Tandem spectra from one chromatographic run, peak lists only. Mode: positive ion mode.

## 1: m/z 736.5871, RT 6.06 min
{"mz_array": [184.0729,185.0762,186.0780,187.0809,551.5038],
 "intensity_array": [505,124,110,34,999]}

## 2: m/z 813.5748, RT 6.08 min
{"mz_array": [341.3052,342.3091,627.5352,628.5388],
 "intensity_array": [62,57,129,999]}

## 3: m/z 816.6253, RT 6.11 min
{"mz_array": [184.0726,627.5319,758.5696,759.5715],
 "intensity_array": [159,60,999,21]}

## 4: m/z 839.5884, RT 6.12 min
{"mz_array": [653.5492,654.5526],
 "intensity_array": [122,999]}

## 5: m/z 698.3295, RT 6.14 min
{"mz_array": [280.2646,285.2581,311.2596,337.2747,362.2496,388.2605,434.2711,462.2951,557.4963,680.5088,680.5447,681.4730],
 "intensity_array": [22,26,999,170,55,543,92,35,544,31,52,154]}

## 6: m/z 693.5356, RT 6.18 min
{"mz_array": [184.0728,185.0747,550.4891,551.4937,552.4973,578.5182],
 "intensity_array": [643,125,285,215,999,22]}

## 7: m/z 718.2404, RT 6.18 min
{"mz_array": [184.0732,185.0764,549.4885,575.5082,576.5040,577.5108,700.5840],
 "intensity_array": [999,185,39,49,95,511,39]}

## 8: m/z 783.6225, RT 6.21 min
{"mz_array": [125.0001,184.0732,185.0762,781.0685],
 "intensity_array": [46,999,274,65]}

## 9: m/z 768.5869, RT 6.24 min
{"mz_array": [146.9817,170.0575,184.0730,313.2739,563.5043,585.4860,599.5050,625.5132,626.5238,627.5246,709.4789,750.5462],
 "intensity_array": [57,46,637,67,132,399,840,114,131,999,558,109]}

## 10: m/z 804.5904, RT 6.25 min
{"mz_array": [184.0729,746.5711,784.5909],
 "intensity_array": [152,999,23]}

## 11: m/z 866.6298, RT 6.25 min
{"mz_array": [184.0730,681.5742,808.5881,809.5953,866.6307],
 "intensity_array": [160,14,598,12,999]}

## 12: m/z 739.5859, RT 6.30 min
{"mz_array": [313.2741,599.5030],
 "intensity_array": [124,999]}

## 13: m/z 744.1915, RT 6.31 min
{"mz_array": [184.0727,185.0751,313.2677,314.2771,315.2799,316.2874,575.5054,599.4999,600.5080,601.5107,602.5139,603.5170],
 "intensity_array": [296,44,23,48,55,32,234,22,58,463,345,999]}

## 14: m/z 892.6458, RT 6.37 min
{"mz_array": [184.0726,709.5591,792.5881,833.5539,834.5985,892.6439],
 "intensity_array": [103,10,19,14,307,999]}

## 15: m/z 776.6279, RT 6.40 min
{"mz_array": [184.0725,591.5352,635.5493,718.5759],
 "intensity_array": [160,426,56,999]}

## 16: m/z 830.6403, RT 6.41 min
{"mz_array": [184.0721,771.5095,772.5870],
 "intensity_array": [145,29,999]}

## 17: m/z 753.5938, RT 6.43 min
{"mz_array": [419.2554,478.3285,479.3379,548.5292,551.5074,570.5243,579.5142,579.5429,580.5235,580.5480,581.5443,612.5129,613.4890,613.5270,625.4248,625.9330,640.2609,694.5144,713.4451,734.5455,735.5966,753.5853],
 "intensity_array": [16,122,26,9,13,132,9,13,13,10,103,80,9,38,28,9,10,202,15,7,12,999]}

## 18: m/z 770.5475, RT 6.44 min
{"mz_array": [184.0728,185.0764,186.0788,579.5363,580.5397,581.5425,601.5140,627.5323,628.5345,629.5343,727.4691,753.5587],
 "intensity_array": [461,128,51,141,197,999,21,75,40,197,32,108]}

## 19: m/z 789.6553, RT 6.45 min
{"mz_array": [603.5288,604.5374,605.5511,649.5150,731.6082],
 "intensity_array": [32,311,999,28,26]}

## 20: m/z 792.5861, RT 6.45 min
{"mz_array": [184.0731,606.5547,607.5585,651.5342,652.5426,734.5708],
 "intensity_array": [118,28,142,999,38,280]}

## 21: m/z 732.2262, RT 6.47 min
{"mz_array": [124.9997,184.0733,185.0763,714.5967,730.2692],
 "intensity_array": [24,999,219,64,30]}

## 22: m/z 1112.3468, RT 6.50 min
{"mz_array": [184.0759,573.4775,697.4586,697.4878,734.5742,735.5699,735.6174,741.6086,756.5551,757.5406,757.5632,757.5875,760.5867,761.5596,768.5867,1112.3367],
 "intensity_array": [97,29,25,88,999,282,22,39,964,112,84,66,66,26,27,304]}

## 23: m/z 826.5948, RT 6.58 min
{"mz_array": [184.0726,201.1649,203.1792,269.2270,287.2393,313.2454,341.3072,355.3276,361.2671,627.5347,640.5654,641.5581,646.6055,685.5746,686.5829,725.5357,766.5587,766.5935,768.5966,808.6219,808.6688,826.5938],
 "intensity_array": [28,7,11,9,7,7,10,6,8,111,8,145,7,275,9,42,7,7,110,6,10,999]}

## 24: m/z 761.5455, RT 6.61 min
{"mz_array": [86.0979,125.0002,184.0730,184.9624,185.0754,496.3374,497.3460,523.3580,578.5216,759.1597],
 "intensity_array": [39,91,999,50,419,21,26,24,27,183]}

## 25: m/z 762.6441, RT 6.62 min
{"mz_array": [86.0975,125.0000,184.0730,185.0762,186.0777,577.5195,760.1537],
 "intensity_array": [22,58,999,550,288,65,106]}

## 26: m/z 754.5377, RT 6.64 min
{"mz_array": [327.2888,613.5208,754.5429],
 "intensity_array": [104,999,707]}

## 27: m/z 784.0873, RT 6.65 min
{"mz_array": [184.0731,185.0755,643.5487,725.5045,760.5780,766.6385],
 "intensity_array": [999,110,23,21,20,50]}

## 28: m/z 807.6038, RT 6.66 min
{"mz_array": [180.0413,184.0728,185.0758,225.1007,420.2862,466.2735,583.5121,625.5213,666.5527,706.5177,748.5746,748.6002,749.5170,749.5874,786.6041,807.6106],
 "intensity_array": [25,122,13,18,16,465,64,25,41,103,12,9,29,192,17,999]}

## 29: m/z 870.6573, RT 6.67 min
{"mz_array": [184.0724,786.6060,787.6062,812.5964,870.6597],
 "intensity_array": [129,32,217,7,999]}

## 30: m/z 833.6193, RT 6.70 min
{"mz_array": [180.0420,184.0728,225.0991,361.2724,387.2878,420.2920,466.2719,492.2879,609.5236,649.5120,650.5135,732.5358,746.5796,760.5920,773.5093,774.5227,774.5867,775.6002],
 "intensity_array": [76,279,75,22,26,24,972,999,356,31,112,358,23,27,34,89,21,326]}

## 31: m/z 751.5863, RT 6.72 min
{"mz_array": [203.1792,269.2269,270.2297,292.2999,293.3034,361.2743,362.2779,364.2619,365.2655,387.2898,388.2934,390.2771,391.2813,465.3158,484.2836,485.2875,510.2993,511.3020,609.5270,610.5280,733.5383,749.1501],
 "intensity_array": [61,41,38,46,40,794,860,394,310,686,840,685,627,37,83,119,48,75,89,999,161,52]}

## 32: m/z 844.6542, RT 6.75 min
{"mz_array": [184.0730,786.6028,787.6047,844.6516],
 "intensity_array": [119,999,26,275]}

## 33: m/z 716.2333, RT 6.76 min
{"mz_array": [184.0755,471.3432,575.5054,577.5169,601.5260,698.5690,699.4720,714.2379],
 "intensity_array": [75,25,999,28,69,21,21,47]}

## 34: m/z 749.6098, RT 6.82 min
{"mz_array": [184.0733,185.0763,359.2562,361.2742,364.2616,387.2906,390.2775,392.2924,608.5508,609.5218],
 "intensity_array": [999,183,76,107,34,71,84,42,32,104]}

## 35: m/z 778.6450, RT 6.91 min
{"mz_array": [184.0730,362.2784,364.2616,365.2640,366.2644,387.2860,388.2946,389.3011,390.2759,391.2817,413.3063,414.3093,415.3134,417.2952,593.5581,637.5563,720.5916],
 "intensity_array": [164,26,40,39,20,37,62,46,20,27,45,104,80,23,54,765,999]}

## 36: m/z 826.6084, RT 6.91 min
{"mz_array": [59.0632,184.0725,264.2705,341.3044,603.5366,627.5333,628.5405,641.5841,646.6200,664.6295,739.5538,768.5534,769.5611,808.6624,826.6130],
 "intensity_array": [7,31,9,23,8,345,12,96,17,8,19,287,8,29,999]}

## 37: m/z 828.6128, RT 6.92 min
{"mz_array": [184.0722,185.0758,225.1001,297.2543,315.2663,603.5352,604.5388,627.5431,628.5425,629.5442,643.5660,687.5934,768.5871,769.5576,770.5951,810.6709,828.6194],
 "intensity_array": [60,5,5,6,21,20,107,10,47,44,78,215,14,47,131,16,999]}

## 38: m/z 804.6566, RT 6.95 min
{"mz_array": [184.0731,619.5665,746.6077,747.6126,804.6559],
 "intensity_array": [130,21,999,21,168]}

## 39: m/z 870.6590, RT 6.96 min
{"mz_array": [184.0731,683.5966,684.6058,685.6021,769.5530,812.6164,870.6614],
 "intensity_array": [117,5,7,39,7,228,999]}

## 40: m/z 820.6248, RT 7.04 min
{"mz_array": [184.0729,679.5668,762.6010,820.6272],
 "intensity_array": [168,83,999,625]}

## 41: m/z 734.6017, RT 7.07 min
{"mz_array": [184.0732,549.4859,591.5400,592.5444,593.5431,734.5917],
 "intensity_array": [207,12,18,20,172,999]}

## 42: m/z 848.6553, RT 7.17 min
{"mz_array": [184.0733,789.6245,790.6241,848.6592],
 "intensity_array": [151,46,403,999]}

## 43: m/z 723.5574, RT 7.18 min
{"mz_array": [580.5392,581.5421,582.5446,723.5615],
 "intensity_array": [231,210,977,999]}

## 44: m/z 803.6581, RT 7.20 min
{"mz_array": [184.0733,225.1016,385.2746,386.2753,390.2807,413.2734,415.3226,418.3148,579.5356,580.5438,662.5369,662.5713,663.5703,702.5316,774.5214,785.6532,803.6628],
 "intensity_array": [203,6,14,17,6,7,14,10,143,5,5,6,8,6,8,8,999]}

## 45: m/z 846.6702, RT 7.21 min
{"mz_array": [184.0736,788.6182,846.6706],
 "intensity_array": [102,999,252]}

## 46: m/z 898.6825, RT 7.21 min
{"mz_array": [184.0733,811.6719,812.6843,813.6804,815.6223,815.6577,840.6461,898.6927],
 "intensity_array": [107,160,5,5,9,5,37,999]}

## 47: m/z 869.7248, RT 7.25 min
{"mz_array": [184.0729,684.6015,811.6708,869.7189],
 "intensity_array": [144,48,999,168]}

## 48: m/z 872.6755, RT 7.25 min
{"mz_array": [184.0724,814.6345,872.6782],
 "intensity_array": [105,999,466]}

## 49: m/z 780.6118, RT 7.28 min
{"mz_array": [184.0728,362.2788,387.2897,388.2939,389.2968,392.2935,393.2964,394.2996,511.3014,512.3050,637.5547,638.5576,639.5709,762.5703],
 "intensity_array": [25,22,308,569,389,181,271,138,41,37,30,43,999,45]}

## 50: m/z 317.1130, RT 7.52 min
{"mz_array": [57.0743,88.1145,187.0645,196.9718,256.9536,256.9704,258.1642,281.1792,282.2542],
 "intensity_array": [94,468,682,350,999,999,601,209,838]}

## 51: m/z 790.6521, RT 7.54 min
{"mz_array": [184.0737,185.0760,186.0782,605.5533,732.5565,772.6757,790.6560],
 "intensity_array": [211,50,30,147,11,5,999]}

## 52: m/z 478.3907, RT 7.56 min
{"mz_array": [88.1132,135.0796,409.8235,418.3305,426.3199,478.3853],
 "intensity_array": [817,58,67,68,34,999]}

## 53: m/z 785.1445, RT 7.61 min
{"mz_array": [123.0893,184.0729,390.3170,391.3103,391.3326,392.3203,440.4697,600.4777,600.5128,604.5953,605.6048,605.6238,622.6021,623.6102,642.5928,643.5735,643.5985,644.5496,644.5916,644.6463,767.6506],
 "intensity_array": [20,786,359,72,72,36,114,89,156,45,268,89,318,999,300,138,46,415,455,92,252]}

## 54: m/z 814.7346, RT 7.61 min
{"mz_array": [86.0974,124.9997,184.0723,185.0748,796.6761,812.0876],
 "intensity_array": [27,79,999,410,275,119]}

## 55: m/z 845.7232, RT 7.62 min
{"mz_array": [184.0724,787.6680,845.7169],
 "intensity_array": [162,999,179]}

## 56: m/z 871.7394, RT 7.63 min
{"mz_array": [184.0727,813.6829,814.6870,871.7372],
 "intensity_array": [145,999,23,175]}

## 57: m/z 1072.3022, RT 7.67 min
{"mz_array": [221.0861,267.0015,281.0498,341.0178,355.0694,371.1017,429.0873,445.1201,503.1084,519.1420,573.4865,577.1219,647.5056,663.4429,664.4521,664.4802,665.4619,680.4738,681.4830,682.4872,1037.2719,1072.3058],
 "intensity_array": [11,10,32,34,143,137,92,98,41,19,16,9,10,14,25,9,27,7,10,9,110,999]}

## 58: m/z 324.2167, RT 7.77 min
{"mz_array": [69.0677,84.0825,86.0992,88.1146,102.1266,115.0701,139.0143,142.1310,149.0223,197.1295,198.0823,199.1475,205.0764,205.0874,223.1067,223.1489,240.1302,279.1606,282.1687,289.1619,307.2075,324.2133],
 "intensity_array": [18,32,26,20,29,38,58,25,381,30,20,30,30,134,85,53,33,477,71,48,25,999]}

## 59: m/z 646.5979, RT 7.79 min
{"mz_array": [239.2387,263.2560,264.2670,265.2640,266.2737,299.3019,313.2702,339.2906,387.3033,537.5157,573.5464,610.5659,610.5936,611.5594,611.8692,611.9251,628.5439,628.6003,629.4713,629.5569,629.5765],
 "intensity_array": [30,41,160,110,26,33,122,24,126,22,23,24,61,999,39,71,32,725,32,48,32]}

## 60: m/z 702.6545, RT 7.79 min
{"mz_array": [59.0625,184.0713,264.2715,266.2827,311.2581,313.2704,339.2881,339.2965,364.2532,364.2666,390.2627,392.2816,436.2784,539.4695,561.5077,561.5568,604.5491,626.5871,644.5753,685.4723,685.5720,702.6535],
 "intensity_array": [65,28,9,14,7,26,29,8,10,14,8,21,11,10,67,15,10,39,11,8,8,999]}

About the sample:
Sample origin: Mus musculus
Treatment: adipocyte conditioned medium, BSA
Method: QTOF positive mode
Material: macrophages
Genotype: wild type
Dataset: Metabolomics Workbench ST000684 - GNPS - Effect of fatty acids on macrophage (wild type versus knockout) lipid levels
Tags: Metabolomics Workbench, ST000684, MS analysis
